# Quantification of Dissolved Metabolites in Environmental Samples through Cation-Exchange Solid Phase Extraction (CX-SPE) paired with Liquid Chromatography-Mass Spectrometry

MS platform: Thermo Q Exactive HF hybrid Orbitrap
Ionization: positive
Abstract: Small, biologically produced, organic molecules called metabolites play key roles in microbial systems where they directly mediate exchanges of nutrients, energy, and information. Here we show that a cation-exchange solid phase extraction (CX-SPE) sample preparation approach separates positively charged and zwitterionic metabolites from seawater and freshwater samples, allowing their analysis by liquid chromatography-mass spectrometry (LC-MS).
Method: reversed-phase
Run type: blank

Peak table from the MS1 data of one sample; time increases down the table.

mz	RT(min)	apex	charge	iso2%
247.178	8.19	5.5e4	-	-
319.087	8.19	4.8e4	-	-
200.238	8.20	2.8e5	-	-
124.041	8.20	1.3e5	-	-
116.053	8.20	6.2e4	-	-
223.163	8.21	8.3e4	-	-
267.207	8.21	7.4e4	-	-
284.145	8.22	6.9e4	-	-
128.036	8.22	6.1e4	-	-
103.532	8.22	6.3e4	-	-
227.203	8.23	6.6e4	-	-
125.046	8.23	4.7e4	-	-
102.092	8.23	1.9e5	-	-
126.006	8.25	6.4e4	-	-
226.193	8.25	5.5e4	-	-
188.564	8.25	3.6e5	-	-
264.233	8.25	1.8e5	1	-
219.175	8.25	9.6e4	-	-
311.137	8.26	2.9e5	-	-
448.249	8.27	7.5e4	1	-
156.991	8.28	1.4e5	-	-
421.049	8.28	8.2e4	-	-
183.140	8.28	7.1e4	-	-
371.233	8.28	7.1e4	-	-
470.233	8.28	5.0e4	-	-
319.133	8.29	3.0e5	1	-
186.185	8.29	9.1e4	-	-
220.070	8.29	5.0e4	-	-
187.046	8.29	5.1e4	-	-
341.244	8.31	7.8e4	-	-
222.536	8.31	8.5e4	-	-
451.185	8.33	7.1e4	-	-
143.060	8.34	1.3e5	-	-
257.168	8.34	1.1e5	-	-
350.175	8.34	7.3e4	-	-
320.165	8.34	5.6e4	-	-
460.195	8.35	8.0e4	-	-
183.140	8.35	5.4e4	-	-
124.041	8.35	1.3e5	-	-
275.164	8.37	1.6e5	-	-
